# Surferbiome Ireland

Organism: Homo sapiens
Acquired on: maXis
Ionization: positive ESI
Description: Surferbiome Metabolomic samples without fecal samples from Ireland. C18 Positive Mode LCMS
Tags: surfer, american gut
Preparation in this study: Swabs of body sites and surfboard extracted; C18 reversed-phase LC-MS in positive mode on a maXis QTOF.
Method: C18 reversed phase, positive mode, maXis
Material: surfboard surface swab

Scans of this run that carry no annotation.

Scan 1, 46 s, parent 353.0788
106.9107: 8, 145.0475: 8, 146.9583: 5, 201.8656: 8, 210.9322: 8, 213.8552: 8,
222.9527: 7, 226.8309: 8, 235.0258: 6, 250.1104: 10, 257.0998: 5, 263.9626: 10,
267.0851: 7, 295.1387: 9, 307.1319: 6, 309.8972: 8, 311.2283: 7, 313.1987: 6,
326.8926: 7, 333.0962: 5, 333.1397: 9, 337.3471: 5, 337.4091: 5, 349.2688: 7,
351.1660: 7, 351.2219: 29, 351.3076: 6, 353.0793: 100

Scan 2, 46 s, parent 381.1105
127.0031: 32, 141.0594: 45, 176.0665: 33, 181.0761: 30, 183.1058: 30, 199.1017: 40,
200.0903: 42, 203.0513: 47, 207.0642: 58, 219.1315: 27, 223.0918: 100, 224.0999: 41,
225.1073: 57, 231.0900: 44, 234.9893: 28, 235.1264: 38, 237.1394: 36, 239.0164: 31,
261.0351: 39, 267.0039: 50, 278.0688: 41, 299.1030: 40, 301.0692: 58, 313.2023: 38,
336.0377: 35, 351.0468: 43, 374.9064: 28, 379.2061: 36

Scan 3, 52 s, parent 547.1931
192.0739: 5, 205.0836: 4, 223.1127: 4, 231.8911: 4, 233.0795: 20, 234.0801: 7,
272.0619: 6, 285.1334: 4, 304.0181: 6, 313.2054: 5, 331.6788: 5, 337.1045: 100,
337.1630: 7, 338.1054: 29, 339.1112: 4, 339.1344: 6, 365.1306: 11, 371.1338: 4,
375.6683: 7, 415.0260: 4, 447.0203: 4, 451.0978: 4

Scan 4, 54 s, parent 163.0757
86.0954: 25, 97.9954: 25, 100.0778: 35, 105.0339: 94, 105.0587: 38, 111.0274: 22,
113.0621: 41, 127.0779: 27, 128.0401: 34, 129.0927: 26, 139.0034: 20, 143.9972: 23,
145.0870: 45, 146.0295: 16, 146.0535: 24, 147.0739: 28, 163.0760: 100

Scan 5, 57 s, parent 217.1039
91.0600: 16, 97.0706: 19, 99.0449: 20, 105.0311: 52, 107.0873: 29, 113.0555: 14,
129.0338: 18, 137.0227: 15, 149.0692: 17, 157.0885: 16, 159.1107: 17, 165.0939: 22,
175.0705: 26, 179.0033: 16, 181.0891: 19, 183.0632: 17, 183.1017: 100, 184.1031: 18,
184.1784: 15, 189.0826: 19, 194.9468: 19, 197.0172: 20, 198.1152: 21, 200.1264: 15,
201.1136: 42, 201.1456: 15, 204.0514: 19, 217.1056: 84

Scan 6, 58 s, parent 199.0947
90.9520: 23, 97.0647: 21, 109.0671: 26, 111.0775: 18, 121.0636: 39, 123.0401: 18,
129.0745: 16, 135.0803: 25, 139.0811: 17, 146.0510: 21, 146.9629: 18, 153.0860: 20,
155.0673: 16, 157.0887: 16, 159.0681: 17, 162.0706: 24, 162.9956: 19, 176.0134: 16,
177.9014: 19, 180.0315: 22, 180.0822: 20, 181.0827: 21, 181.1213: 19, 183.1037: 22,
183.1440: 23, 186.0419: 17, 187.0600: 25, 199.0964: 100

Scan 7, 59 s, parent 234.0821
105.0321: 21, 112.8866: 25, 120.0814: 27, 121.8655: 17, 133.0179: 22, 136.9695: 23,
139.0760: 21, 141.0899: 15, 143.0326: 21, 146.9966: 16, 153.0860: 22, 155.0772: 18,
168.0824: 15, 177.0910: 33, 181.0892: 21, 187.0220: 19, 188.1273: 26, 197.0117: 17,
197.1205: 25, 198.0090: 29, 199.0962: 36, 200.0984: 21, 201.8794: 22, 206.9895: 17,
217.0792: 23, 219.0870: 19, 221.1011: 26, 234.0829: 100

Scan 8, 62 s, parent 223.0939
110.0659: 15, 119.0816: 15, 127.0769: 20, 136.9580: 10, 137.9017: 5, 145.0870: 21,
149.0233: 18, 149.1301: 19, 158.0120: 12, 177.0594: 13, 182.1877: 5, 182.8457: 5,
182.9828: 23, 187.0552: 12, 187.0846: 7, 204.0886: 17, 207.1375: 16, 214.0033: 18,
223.0923: 100

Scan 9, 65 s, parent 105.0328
104.9303: 31, 105.0333: 100, 105.0691: 22, 105.1137: 27

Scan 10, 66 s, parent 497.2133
152.0475: 5, 153.0517: 5, 177.0886: 6, 183.0985: 5, 185.0826: 9, 225.1126: 5,
259.0795: 5, 261.1179: 4, 265.1069: 5, 279.7717: 4, 283.0262: 5, 283.1031: 4,
283.1493: 4, 299.1131: 5, 301.1277: 4, 303.1109: 4, 337.0548: 6, 337.1042: 100,
337.1497: 4, 337.2227: 5, 338.1102: 24, 339.1089: 4, 347.1209: 4, 350.1868: 5,
365.1431: 16, 449.0486: 6

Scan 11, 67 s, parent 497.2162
116.9696: 6, 117.9671: 8, 176.9114: 6, 184.1004: 6, 185.0807: 12, 205.0866: 7,
217.0500: 6, 220.9211: 6, 227.0853: 7, 229.0666: 7, 247.0608: 6, 256.8702: 6,
260.1204: 6, 275.2715: 6, 283.0329: 7, 283.1399: 8, 309.1241: 6, 312.2599: 6,
327.3274: 7, 337.1069: 100, 338.1030: 30, 339.1133: 9, 340.1310: 6, 347.1284: 7,
361.9984: 7, 365.1353: 9, 377.0221: 7, 441.1310: 6

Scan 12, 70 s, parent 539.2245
132.1025: 12, 151.0417: 14, 183.0944: 10, 195.1136: 10, 207.1012: 12, 224.0907: 13,
225.0767: 10, 225.1090: 45, 243.0993: 9, 259.0443: 10, 265.1036: 9, 267.1173: 12,
267.1400: 11, 283.2602: 12, 337.1054: 100, 337.1496: 12, 339.1118: 11, 341.2022: 10,
353.0755: 12, 358.0945: 13, 365.1354: 25, 365.2050: 10, 376.0500: 10, 384.0872: 12,
386.0141: 10, 409.0704: 9, 475.9779: 9, 484.9842: 10

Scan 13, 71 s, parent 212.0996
83.8871: 5, 105.0343: 31, 106.0360: 8, 107.0833: 6, 125.0581: 4, 149.0596: 100,
149.8957: 5, 150.0638: 17, 151.1126: 4, 153.0547: 4, 153.0876: 5, 155.1639: 4,
163.0414: 5, 163.0769: 4, 167.0742: 4, 195.1224: 4, 197.0816: 4

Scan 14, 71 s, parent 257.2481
97.0628: 27, 99.0430: 29, 105.0342: 41, 111.0797: 26, 121.0593: 37, 125.0926: 36,
135.0801: 26, 151.0955: 31, 154.1208: 26, 163.0760: 95, 165.0782: 43, 171.0333: 39,
176.0504: 36, 181.0305: 29, 197.0090: 44, 197.1123: 26, 199.0931: 29, 221.1515: 30,
222.1933: 29, 224.0490: 38, 225.0379: 29, 225.1244: 30, 237.2218: 32, 239.1484: 37,
240.1283: 38, 241.1445: 29, 250.9722: 31, 257.2487: 100

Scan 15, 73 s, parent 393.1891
86.0917: 24, 91.0545: 20, 105.0343: 19, 109.9597: 23, 160.0502: 24, 179.0675: 18,
181.0868: 20, 183.1013: 58, 195.1276: 22, 199.0596: 23, 205.0781: 19, 206.0471: 21,
209.0770: 31, 211.0621: 23, 214.9175: 18, 218.7873: 29, 221.0808: 24, 232.9520: 17,
233.0786: 100, 233.1228: 24, 234.0822: 25, 236.0966: 22, 254.0902: 22, 295.0772: 26,
337.1134: 28, 342.1027: 16, 347.1878: 17, 356.0327: 18

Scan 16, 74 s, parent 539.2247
107.0896: 8, 134.1346: 13, 187.1718: 7, 211.0938: 11, 222.1460: 9, 225.1084: 13,
226.1129: 10, 227.0884: 9, 247.0640: 13, 259.0764: 9, 263.0429: 7, 285.0263: 8,
297.1260: 9, 321.2387: 7, 328.9479: 9, 331.1833: 8, 337.1038: 100, 338.1129: 12,
339.1164: 8, 352.9973: 9, 360.0421: 9, 365.1364: 9, 379.9807: 10, 387.0461: 9,
393.9003: 11, 442.4933: 12, 445.0686: 10, 519.0920: 9

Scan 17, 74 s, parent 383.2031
105.0302: 47, 123.1130: 47, 133.0479: 53, 158.0896: 41, 181.0828: 41, 183.0017: 40,
183.0985: 70, 209.0885: 43, 211.0938: 33, 214.1401: 49, 221.0748: 36, 223.0939: 100,
225.0749: 39, 225.1110: 91, 226.1488: 39, 234.0881: 41, 249.0677: 50, 252.1263: 47,
276.0439: 61, 297.0986: 49, 331.2235: 41, 332.2151: 35, 339.1091: 62, 347.1507: 36,
359.2430: 36, 365.2850: 43, 381.1269: 63, 381.2760: 38

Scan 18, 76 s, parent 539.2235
101.0611: 12, 115.1109: 11, 133.0501: 13, 147.0810: 13, 149.0548: 11, 149.0863: 15,
195.0275: 13, 225.1099: 63, 226.1097: 10, 244.1036: 16, 245.0713: 18, 247.0263: 12,
255.7117: 13, 262.9557: 11, 269.0342: 16, 273.0234: 16, 295.0701: 12, 299.1371: 12,
306.0665: 11, 317.0729: 13, 337.1053: 100, 337.9786: 14, 338.1043: 42, 339.1104: 12,
343.0074: 13, 345.1866: 15, 365.1307: 18, 366.1400: 10

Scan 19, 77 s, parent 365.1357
175.1468: 7, 183.1010: 12, 193.0835: 7, 195.0190: 8, 203.1353: 8, 207.0621: 8,
212.1056: 6, 217.0673: 7, 222.0954: 10, 223.0740: 8, 231.1832: 7, 233.0791: 8,
241.0887: 8, 249.0454: 10, 256.0359: 6, 265.0225: 7, 293.1370: 9, 295.1279: 9,
305.1072: 6, 305.9933: 8, 321.2062: 6, 330.1382: 8, 333.1392: 8, 333.1718: 8,
341.2423: 6, 349.1531: 8, 349.2070: 9, 365.1345: 100

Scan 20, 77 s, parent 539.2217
149.0571: 9, 190.1228: 8, 191.0202: 7, 219.0575: 11, 223.0473: 8, 223.0946: 8,
225.1103: 39, 226.1092: 15, 227.0970: 13, 242.0125: 8, 256.0136: 8, 278.1034: 10,
298.7726: 9, 322.0439: 10, 337.1046: 100, 338.1112: 23, 349.1587: 10, 353.0080: 7,
365.1315: 16, 379.0353: 7, 379.2095: 8, 397.0384: 9, 399.0808: 7, 507.4948: 9,
519.5034: 9, 536.1445: 10, 537.1437: 8, 537.2405: 9

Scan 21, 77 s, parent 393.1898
77.9707: 11, 82.0241: 13, 117.8482: 16, 134.0930: 10, 149.0250: 12, 149.0571: 12,
167.0428: 9, 170.8486: 9, 177.1175: 12, 179.0752: 12, 181.0812: 10, 183.0954: 21,
207.0610: 13, 213.1055: 13, 217.0673: 12, 233.0427: 12, 233.0795: 100, 235.0467: 12,
235.0803: 9, 259.0394: 10, 273.1284: 10, 314.1205: 9, 337.1077: 10, 347.1836: 13,
348.1250: 11, 354.0807: 12, 357.1507: 12, 379.2598: 9

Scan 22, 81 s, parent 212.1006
89.0642: 9, 97.0667: 8, 98.0956: 5, 105.0326: 73, 106.0450: 5, 107.0483: 6,
119.0923: 9, 122.0125: 7, 125.0587: 13, 133.0258: 5, 133.0844: 6, 135.0466: 5,
149.0602: 100, 150.0634: 26, 151.0197: 7, 151.0437: 5, 151.1101: 5, 153.0904: 9,
155.0806: 7, 165.0521: 11, 166.0808: 5, 177.0540: 5, 183.1360: 5, 193.0725: 6,
195.0664: 6, 195.1187: 5, 196.1060: 6, 196.1366: 7

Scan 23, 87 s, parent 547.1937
125.0948: 6, 133.9642: 5, 149.0524: 6, 201.0894: 6, 233.0762: 43, 235.0865: 5,
236.0964: 7, 259.1178: 6, 265.1456: 5, 273.0497: 5, 274.8757: 7, 285.1267: 6,
296.3040: 6, 307.1106: 5, 337.1054: 100, 338.1101: 27, 339.1014: 7, 353.1688: 5,
365.1251: 5, 365.1517: 6, 373.1337: 7, 407.1348: 5, 409.0532: 6, 413.1289: 6,
488.3255: 7, 527.1386: 6, 529.3315: 7, 532.1891: 5

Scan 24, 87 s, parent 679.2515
151.0637: 6, 225.8557: 9, 231.2408: 6, 243.1364: 7, 246.0712: 7, 254.0171: 7,
310.0717: 8, 327.1366: 6, 336.1247: 9, 337.1064: 88, 338.1060: 25, 338.1613: 7,
338.1869: 7, 347.9768: 10, 355.1327: 7, 363.3914: 9, 365.0568: 7, 365.1367: 100,
366.1393: 47, 367.1402: 12, 372.9686: 6, 380.2982: 6, 448.1347: 7, 464.5676: 7,
499.1201: 6, 559.7955: 6, 633.2300: 7, 658.2070: 6

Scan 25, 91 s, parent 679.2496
135.9802: 5, 150.8951: 4, 266.0753: 6, 326.3675: 5, 335.8986: 5, 337.1035: 70,
338.1097: 13, 339.1415: 5, 345.9475: 6, 365.1353: 100, 366.1384: 35, 367.1441: 10,
418.1375: 4, 436.9737: 6, 523.1024: 5

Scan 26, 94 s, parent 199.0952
90.8894: 22, 95.0503: 21, 97.0622: 51, 99.0449: 58, 111.0831: 47, 135.0754: 53,
140.0473: 64, 145.0366: 57, 146.9653: 44, 163.1175: 49, 171.0410: 61, 171.1086: 74,
177.9757: 62, 181.0880: 75, 182.9908: 36, 197.1317: 45, 199.0970: 100

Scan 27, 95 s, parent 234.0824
78.9956: 21, 123.0776: 24, 145.0845: 32, 153.0966: 38, 155.0649: 28, 157.0789: 36,
167.0918: 31, 170.0442: 27, 170.0909: 15, 170.1194: 28, 178.0898: 16, 180.0689: 24,
183.0984: 35, 195.1052: 20, 197.0146: 24, 199.0988: 19, 199.1295: 19, 200.1069: 22,
215.0864: 18, 216.1021: 33, 216.9562: 24, 217.1055: 16, 220.0561: 25, 234.0857: 100

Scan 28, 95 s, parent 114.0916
97.0628: 20, 114.0913: 100

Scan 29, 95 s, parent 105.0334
105.0336: 100, 105.0711: 23

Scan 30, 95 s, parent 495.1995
134.1668: 6, 150.0758: 5, 154.0615: 4, 159.0331: 5, 181.0827: 5, 182.0884: 4,
185.0772: 11, 196.0977: 4, 203.2545: 5, 225.1095: 4, 230.1448: 4, 253.0676: 6,
255.1176: 6, 265.1392: 5, 281.1731: 4, 283.1636: 4, 295.1052: 6, 303.3046: 4,
317.1154: 5, 317.1402: 4, 333.1757: 5, 337.1034: 100, 338.1091: 11, 338.1504: 6,
339.1077: 5, 347.1319: 5, 366.9811: 5, 426.2699: 4

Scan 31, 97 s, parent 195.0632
83.0987: 43, 89.0567: 48, 100.0842: 32, 109.0671: 28, 136.0892: 38, 141.1111: 29,
152.1061: 38, 167.0685: 28, 172.9753: 21, 174.0331: 36, 177.0566: 37, 179.0923: 62,
179.1310: 25, 195.0647: 100

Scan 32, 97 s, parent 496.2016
153.0539: 8, 167.0683: 9, 170.0544: 8, 185.0835: 9, 214.1020: 8, 215.0396: 9,
225.1033: 8, 225.1421: 8, 233.0760: 15, 236.7992: 9, 251.1326: 7, 252.1322: 8,
261.1168: 9, 269.1482: 8, 276.0302: 8, 285.0996: 8, 299.1437: 14, 310.1625: 11,
335.0367: 8, 337.1023: 100, 338.1096: 27, 338.8413: 8, 339.1071: 8, 340.3872: 7,
342.1278: 8, 360.0038: 8, 478.3135: 7, 496.1975: 8

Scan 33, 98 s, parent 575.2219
187.0655: 14, 215.1358: 14, 216.9795: 15, 223.0859: 19, 227.0521: 13, 233.0822: 17,
234.0847: 14, 234.9279: 16, 236.8697: 16, 260.1555: 14, 261.1064: 30, 262.1117: 14,
267.0554: 18, 284.0468: 13, 320.1632: 22, 337.1042: 63, 338.1008: 17, 348.1436: 17,
364.9199: 13, 365.1341: 100, 366.1392: 39, 366.2235: 14, 379.0082: 14, 400.1061: 19,
474.1017: 15, 519.1276: 16, 545.1249: 16, 573.3413: 17

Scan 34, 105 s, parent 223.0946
93.0820: 20, 95.0504: 16, 96.0881: 21, 113.0557: 15, 115.0747: 13, 133.0639: 17,
139.0691: 19, 140.9885: 14, 144.8884: 22, 145.0990: 23, 149.0622: 18, 156.9768: 19,
161.0601: 13, 162.9958: 17, 163.0389: 16, 164.0762: 20, 165.0554: 16, 179.0329: 14,
194.1680: 21, 197.1542: 19, 204.0887: 22, 205.0924: 16, 206.0956: 21, 206.1239: 16,
207.1357: 15, 214.1023: 26, 221.0689: 12, 223.0966: 100

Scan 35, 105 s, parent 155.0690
79.0522: 22, 91.0545: 25, 95.0872: 25, 97.0276: 30, 97.0414: 11, 97.0629: 30,
97.1099: 26, 109.0692: 28, 109.1025: 30, 111.0436: 55, 111.0840: 23, 113.0566: 18,
113.0938: 29, 113.9346: 35, 113.9622: 22, 117.0922: 7, 118.9819: 26, 127.0703: 30,
137.0600: 42, 137.0955: 25, 141.0405: 20, 155.0686: 100

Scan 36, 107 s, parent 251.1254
109.0671: 24, 109.0982: 20, 121.0680: 26, 139.0759: 32, 141.0898: 20, 151.0734: 16,
157.0513: 23, 161.1078: 18, 165.0500: 24, 167.0711: 18, 183.0391: 24, 191.0559: 24,
196.0669: 33, 197.0089: 26, 197.0284: 11, 207.1468: 22, 215.0746: 22, 216.0026: 16,
217.1171: 25, 229.0664: 23, 233.0063: 34, 233.0366: 29, 238.9607: 22, 248.0582: 25,
251.1273: 100

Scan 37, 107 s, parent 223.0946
111.0397: 14, 111.0801: 12, 137.0927: 8, 139.0758: 12, 141.0968: 12, 141.9671: 15,
145.0997: 8, 146.1013: 10, 153.0243: 9, 155.1092: 13, 165.0499: 12, 165.0831: 9,
170.1243: 9, 171.0876: 8, 176.0027: 8, 178.0444: 10, 183.0847: 12, 187.0948: 19,
189.1099: 8, 192.0434: 11, 195.0605: 9, 195.1271: 9, 197.1287: 14, 205.8555: 8,
210.0895: 12, 211.0674: 15, 220.0116: 16, 223.0946: 100

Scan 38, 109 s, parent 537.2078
118.9709: 5, 149.0606: 9, 149.9686: 6, 173.2212: 7, 181.0866: 6, 196.0948: 5,
223.0955: 11, 225.1091: 18, 242.1517: 7, 251.0855: 5, 263.0878: 6, 281.1097: 6,
293.1054: 7, 294.1283: 5, 305.0275: 6, 309.1029: 5, 319.0616: 7, 337.1046: 100,
337.1568: 6, 338.1089: 19, 339.1426: 6, 364.0813: 5, 365.1333: 11, 365.1934: 5,
366.1401: 6, 400.1260: 6, 517.1684: 5, 521.0270: 6

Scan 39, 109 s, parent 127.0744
81.0709: 37, 83.0480: 37, 85.0655: 33, 91.0506: 40, 99.0469: 29, 109.0277: 28,
109.0630: 40, 110.0617: 28, 127.0716: 100

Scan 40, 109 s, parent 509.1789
167.0790: 11, 179.0806: 14, 207.1326: 12, 209.0912: 15, 233.0731: 20, 239.0929: 11,
243.9150: 12, 245.0245: 12, 264.0785: 13, 271.0627: 10, 287.0801: 12, 297.1289: 10,
298.1373: 9, 300.1438: 10, 304.0839: 12, 309.0574: 11, 310.1172: 13, 329.0990: 11,
333.0050: 15, 335.6583: 13, 337.1058: 100, 338.1080: 51, 343.1140: 10, 353.9648: 11,
365.0301: 13, 367.0153: 10, 409.1386: 10, 477.2188: 13

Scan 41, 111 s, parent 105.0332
104.0910: 15, 104.9405: 22, 105.0329: 100, 105.0688: 29, 105.1096: 41

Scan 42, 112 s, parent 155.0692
91.0544: 58, 93.0684: 53, 95.0520: 51, 97.0275: 50, 97.0628: 44, 99.0410: 46,
99.0785: 62, 109.0994: 48, 111.0482: 74, 112.0791: 34, 119.0836: 45, 119.8680: 67,
120.0879: 44, 122.0213: 52, 123.0445: 61, 125.0881: 47, 127.0432: 51, 137.0955: 100,
140.0411: 40, 155.0723: 46

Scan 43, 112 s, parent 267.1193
115.0788: 48, 119.0663: 62, 121.0636: 69, 125.0548: 69, 126.1084: 81, 136.0683: 41,
138.1025: 51, 151.0978: 49, 152.0425: 59, 163.0895: 51, 163.1454: 44, 167.1019: 56,
176.0846: 44, 179.0726: 56, 189.1620: 53, 200.0702: 67, 205.0465: 44, 208.0232: 43,
215.0163: 58, 221.0832: 71, 221.1015: 75, 224.9364: 60, 225.1750: 56, 233.1505: 47,
249.1349: 45, 258.0884: 80, 265.1035: 60, 267.1200: 100

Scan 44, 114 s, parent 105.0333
104.1030: 29, 105.0347: 100, 105.0688: 45

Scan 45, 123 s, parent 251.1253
86.0952: 10, 97.0655: 12, 99.0389: 10, 107.0708: 12, 109.1065: 16, 111.0816: 10,
122.0388: 13, 125.0613: 13, 127.0723: 9, 136.9647: 12, 149.0764: 13, 149.0983: 9,
171.0720: 12, 176.0660: 10, 193.0836: 10, 193.1268: 11, 196.9892: 11, 215.0955: 12,
215.1316: 13, 217.0350: 11, 217.0642: 9, 217.1088: 12, 221.1069: 13, 223.0709: 11,
231.0592: 12, 233.0992: 10, 243.0555: 15, 251.1252: 100

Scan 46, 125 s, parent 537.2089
163.0362: 5, 170.0623: 5, 181.0477: 12, 200.0703: 5, 223.0912: 5, 225.1105: 8,
233.0974: 4, 251.1202: 5, 265.1100: 5, 267.0100: 4, 267.1254: 8, 285.1501: 5,
291.0861: 7, 297.1340: 5, 303.1591: 4, 331.1070: 4, 337.1043: 100, 338.1085: 28,
339.1077: 7, 340.1307: 6, 343.0956: 4, 365.1335: 6, 412.1759: 5, 441.1933: 4,
517.1639: 5, 534.2670: 4

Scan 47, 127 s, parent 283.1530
89.0587: 16, 105.0320: 18, 111.0440: 16, 115.0831: 16, 123.0798: 16, 125.0970: 21,
138.0604: 18, 141.1607: 22, 151.0758: 20, 164.1523: 18, 167.1055: 16, 175.1047: 16,
177.1386: 17, 179.0140: 16, 187.1116: 18, 197.1205: 18, 199.0284: 21, 209.0853: 18,
209.1153: 17, 223.1003: 18, 225.0948: 17, 238.0581: 16, 241.0887: 18, 250.1477: 16,
253.0891: 19, 265.1447: 21, 265.2653: 16, 283.1510: 100

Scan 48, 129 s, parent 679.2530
180.0901: 9, 181.0464: 8, 192.0986: 7, 229.0453: 8, 267.0878: 8, 271.0902: 8,
282.9723: 7, 299.1506: 8, 301.0652: 7, 316.1389: 7, 327.1292: 8, 337.1050: 70,
338.1102: 17, 340.1379: 7, 345.1482: 9, 347.1205: 9, 365.1371: 100, 365.1945: 13,
366.1398: 31, 386.2090: 7, 387.1862: 10, 424.2036: 7, 449.0691: 8, 483.1556: 8,
485.1632: 8, 535.1967: 9, 561.2588: 8, 677.3145: 8

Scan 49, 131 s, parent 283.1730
97.0608: 38, 107.0873: 39, 109.0629: 34, 113.0576: 40, 133.0889: 100, 134.0768: 43,
135.0846: 45, 161.0977: 34, 168.1519: 40, 169.0837: 35, 171.1371: 40, 175.1099: 39,
183.0605: 34, 189.1291: 37, 191.0723: 34, 199.0648: 46, 207.0952: 45, 223.0939: 35,
223.1422: 40, 225.1111: 61, 228.0415: 53, 242.0371: 47, 247.0991: 35, 249.1530: 37,
253.0844: 35, 265.1447: 45, 277.0449: 34, 281.1254: 38

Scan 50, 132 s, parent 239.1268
95.0832: 23, 105.0349: 23, 109.0255: 29, 111.0419: 25, 117.0898: 40, 119.0467: 25,
131.0831: 26, 153.0957: 30, 163.0770: 100, 163.1148: 25, 177.0893: 34, 179.0326: 25,
181.0826: 28, 184.0786: 28, 193.0585: 24, 193.0889: 38, 193.1220: 45, 197.0925: 23,
203.1307: 30, 205.1205: 27, 213.0532: 30, 216.1223: 25, 221.0814: 23, 221.1205: 29,
223.0976: 27, 223.1356: 32, 230.0813: 23, 239.1259: 84

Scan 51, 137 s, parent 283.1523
95.0251: 22, 112.0854: 21, 119.0815: 20, 123.0423: 43, 133.1509: 20, 152.0596: 25,
155.0673: 20, 155.1094: 24, 157.0863: 22, 159.1283: 24, 163.0942: 20, 165.1241: 22,
181.0480: 24, 207.0955: 21, 209.1174: 20, 223.0909: 22, 230.1357: 21, 235.0224: 21,
241.0209: 22, 247.0918: 21, 247.1219: 27, 253.0928: 24, 259.0248: 33, 264.1140: 20,
265.1373: 54, 267.1571: 24, 277.0252: 21, 283.1522: 100
